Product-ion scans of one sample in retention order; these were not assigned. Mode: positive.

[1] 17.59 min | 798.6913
M/Z | relative abundance
---: | ---:
233.1141 | 74
291.1969 | 68
367.1259 | 50
465.1223 | 49
482.3361 | 61
483.1168 | 50
558.4109 | 51
563.4255 | 52
606.2729 | 60
656.6453 | 56
675.3961 | 49
679.4282 | 63
715.3251 | 50
730.4130 | 49
732.4612 | 100
732.8707 | 82
772.4427 | 52
795.4738 | 83

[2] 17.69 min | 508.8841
M/Z | relative abundance
---: | ---:
256.2468 | 100
257.2463 | 9
270.2817 | 5
283.2179 | 8
298.2328 | 6
326.3602 | 7
340.4026 | 15
341.3151 | 4
354.3861 | 11
396.4157 | 4
465.3149 | 4
468.8317 | 4
486.7403 | 6
488.4048 | 4
489.2455 | 7
491.2440 | 10
492.4526 | 6
493.3630 | 16

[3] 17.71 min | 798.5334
M/Z | relative abundance
---: | ---:
232.9254 | 64
291.1675 | 36
368.2349 | 69
425.2753 | 88
473.5417 | 60
483.3085 | 100
515.3737 | 50
523.2404 | 41
541.2900 | 91
589.3582 | 43
598.6533 | 44
672.4016 | 54
674.3312 | 67
693.7103 | 43
730.4371 | 37
732.3712 | 79
773.3864 | 62
795.5436 | 50

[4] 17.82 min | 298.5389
M/Z | relative abundance
---: | ---:
123.9277 | 38
185.0530 | 29
185.9883 | 45
186.2142 | 72
195.9924 | 43
214.2405 | 27
217.2408 | 54
219.0839 | 28
225.0259 | 30
250.7651 | 67
252.7964 | 100
253.0668 | 47
254.2405 | 25
257.9594 | 33
269.0842 | 41
274.7093 | 28
279.0840 | 26
281.0260 | 84

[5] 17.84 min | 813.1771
M/Z | relative abundance
---: | ---:
233.0280 | 72
291.1534 | 68
407.1382 | 83
409.0695 | 71
425.2202 | 66
454.1737 | 98
527.4039 | 69
558.4144 | 76
665.4597 | 92
674.3903 | 95
723.3812 | 94
733.4101 | 62
764.7551 | 66
773.4479 | 80
776.4427 | 89
790.4740 | 62
793.4874 | 100
794.2861 | 84

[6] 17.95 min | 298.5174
M/Z | relative abundance
---: | ---:
135.1469 | 37
177.0412 | 53
185.0633 | 52
185.9449 | 100
186.9400 | 59
199.0079 | 33
233.8033 | 45
237.8655 | 38
253.0707 | 39
254.3024 | 79
255.9142 | 52
268.8937 | 76
273.9977 | 40
275.7416 | 57
275.9626 | 34
279.8046 | 34
280.1033 | 52
281.0533 | 73

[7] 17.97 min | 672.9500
M/Z | relative abundance
---: | ---:
233.1794 | 27
440.4759 | 16
459.2249 | 29
513.2328 | 15
523.7047 | 19
573.3210 | 20
575.4413 | 20
629.7906 | 22
650.4327 | 18
652.2109 | 16
653.3077 | 14
653.8375 | 16
654.3683 | 100
655.3709 | 69
656.3523 | 21
656.9820 | 20
660.0203 | 19
662.3033 | 20

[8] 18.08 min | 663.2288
M/Z | relative abundance
---: | ---:
490.2637 | 6
495.2694 | 50
496.2467 | 17
507.5545 | 5
543.4471 | 5
549.3611 | 6
551.2612 | 100
552.2480 | 27
565.5021 | 5
607.3292 | 86
607.6749 | 6
608.2791 | 21
608.4460 | 7
643.0594 | 8
644.3527 | 7
644.7698 | 8
645.2501 | 7
652.0532 | 8

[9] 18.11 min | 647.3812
M/Z | relative abundance
---: | ---:
283.2614 | 19
291.1547 | 21
329.1194 | 31
347.1380 | 32
385.2054 | 44
441.2604 | 100
442.2487 | 47
538.7800 | 19
585.5605 | 20
591.3238 | 51
593.2012 | 28
599.5004 | 33
605.4338 | 27
613.2130 | 22
628.4500 | 42
629.0040 | 24
629.3051 | 49
629.6375 | 34

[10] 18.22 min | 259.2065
M/Z | relative abundance
---: | ---:
158.1235 | 12
173.9655 | 100
184.0218 | 18
186.9904 | 6
190.0534 | 6
201.0533 | 7
212.9283 | 7
216.9219 | 6
220.0219 | 5
234.8043 | 5
235.8175 | 52
236.8096 | 7
239.7263 | 8
239.9878 | 18
240.2283 | 9
241.8045 | 44
244.8347 | 7
256.8690 | 5

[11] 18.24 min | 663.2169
M/Z | relative abundance
---: | ---:
336.2294 | 6
445.7951 | 6
481.7193 | 6
495.2686 | 24
496.2221 | 20
515.6597 | 7
543.3549 | 86
544.3743 | 28
549.3240 | 5
551.2634 | 79
551.6245 | 6
552.2827 | 29
607.2957 | 100
607.5580 | 9
608.2358 | 18
616.5036 | 5
620.3764 | 5
621.4745 | 7

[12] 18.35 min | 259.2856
M/Z | relative abundance
---: | ---:
107.9905 | 6
158.0845 | 7
173.9273 | 77
183.0842 | 5
187.1450 | 7
215.0991 | 6
216.9825 | 11
231.0247 | 5
232.1473 | 8
235.0327 | 7
235.7679 | 100
236.7730 | 7
239.0285 | 13
240.0056 | 28
240.2023 | 10
241.8328 | 29
254.3035 | 8
257.7446 | 17

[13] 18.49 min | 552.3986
M/Z | relative abundance
---: | ---:
361.8813 | 100
362.8762 | 15
473.2680 | 11
475.2623 | 9
489.2830 | 8
490.7568 | 12
491.0819 | 10
491.8768 | 12
492.2601 | 19
492.7910 | 18
493.1355 | 12
493.7325 | 8
494.2940 | 7
494.7449 | 10
495.8206 | 13
522.8064 | 13
523.1834 | 19
523.6280 | 22

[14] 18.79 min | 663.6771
M/Z | relative abundance
---: | ---:
430.6577 | 6
495.3161 | 17
496.2481 | 15
497.1564 | 6
543.4475 | 16
551.2592 | 100
551.6083 | 10
552.2505 | 34
552.5200 | 6
553.3123 | 8
563.6449 | 12
564.5117 | 7
595.4932 | 7
607.3129 | 99
608.3402 | 33
609.3290 | 6
617.4490 | 6
649.4282 | 14

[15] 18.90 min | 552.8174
M/Z | relative abundance
---: | ---:
361.8774 | 100
362.7755 | 12
471.6597 | 16
473.2232 | 11
474.0773 | 9
489.7682 | 9
491.2157 | 8
491.3957 | 8
491.8940 | 19
492.3911 | 8
493.2074 | 15
493.8625 | 13
494.3107 | 16
494.8152 | 8
496.1005 | 11
523.3280 | 8
523.5987 | 8
523.8519 | 14

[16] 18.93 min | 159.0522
M/Z | relative abundance
---: | ---:
100.0248 | 8
115.0156 | 68
117.8857 | 25
126.9908 | 13
128.8497 | 20
137.9281 | 8
139.9482 | 100
140.9394 | 14
141.8835 | 61
142.1732 | 13
147.9906 | 15
149.0057 | 24
149.9279 | 48
154.8970 | 13

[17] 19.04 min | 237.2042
M/Z | relative abundance
---: | ---:
108.0090 | 3
118.0610 | 100
150.0179 | 7
177.0672 | 15
195.0553 | 20
216.9243 | 4
217.9895 | 3

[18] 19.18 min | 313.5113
M/Z | relative abundance
---: | ---:
133.0806 | 12
149.1688 | 17
151.1766 | 16
159.0844 | 12
168.0842 | 16
179.2095 | 23
213.9283 | 20
220.1419 | 38
221.0490 | 25
239.1677 | 57
251.3030 | 27
257.2144 | 17
267.1818 | 17
286.2718 | 16
291.8027 | 11
292.7900 | 26
296.3001 | 100
311.9601 | 12

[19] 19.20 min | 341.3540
M/Z | relative abundance
---: | ---:
107.0760 | 61
123.1407 | 100
159.1897 | 71
187.2093 | 41
193.0707 | 26
206.1467 | 33
239.0860 | 56
257.7724 | 43
282.3337 | 28
285.2094 | 55
294.7142 | 34
297.2717 | 27
298.9909 | 28
317.2659 | 83
319.0805 | 35
321.8839 | 46
322.2238 | 80
339.3729 | 84

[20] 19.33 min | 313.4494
M/Z | relative abundance
---: | ---:
109.9902 | 33
123.1553 | 99
145.1417 | 47
174.1777 | 30
201.1156 | 30
202.1469 | 47
220.0530 | 49
238.2038 | 34
239.2540 | 44
257.0575 | 51
267.2407 | 57
270.8656 | 31
272.1049 | 31
278.1157 | 49
295.1657 | 73
295.8720 | 55
296.2215 | 84
308.2104 | 100

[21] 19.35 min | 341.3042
M/Z | relative abundance
---: | ---:
106.9593 | 30
111.1510 | 30
123.1189 | 30
138.1780 | 58
143.1155 | 48
149.1707 | 30
164.1680 | 78
229.1779 | 31
245.8343 | 47
249.2719 | 39
265.1781 | 36
266.2407 | 45
317.8345 | 34
321.2873 | 31
324.1759 | 100
329.3656 | 32
335.2093 | 29
337.9594 | 43

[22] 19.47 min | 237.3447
M/Z | relative abundance
---: | ---:
108.0722 | 6
118.0771 | 100
135.0221 | 3
148.9282 | 4
149.9413 | 3
161.0786 | 3
176.9997 | 13
177.9403 | 9
195.0237 | 34
204.9592 | 2
213.8723 | 6
217.1475 | 7
218.9876 | 5
219.2756 | 3
222.0054 | 4

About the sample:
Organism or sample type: Fungi
Instrument: amaZon X
Preparation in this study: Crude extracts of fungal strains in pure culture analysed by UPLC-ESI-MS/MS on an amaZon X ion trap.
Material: crude extract of pure fungal culture
Method: UPLC-ESI-MS/MS, amaZon X
Setting: root endosphere isolate
Project: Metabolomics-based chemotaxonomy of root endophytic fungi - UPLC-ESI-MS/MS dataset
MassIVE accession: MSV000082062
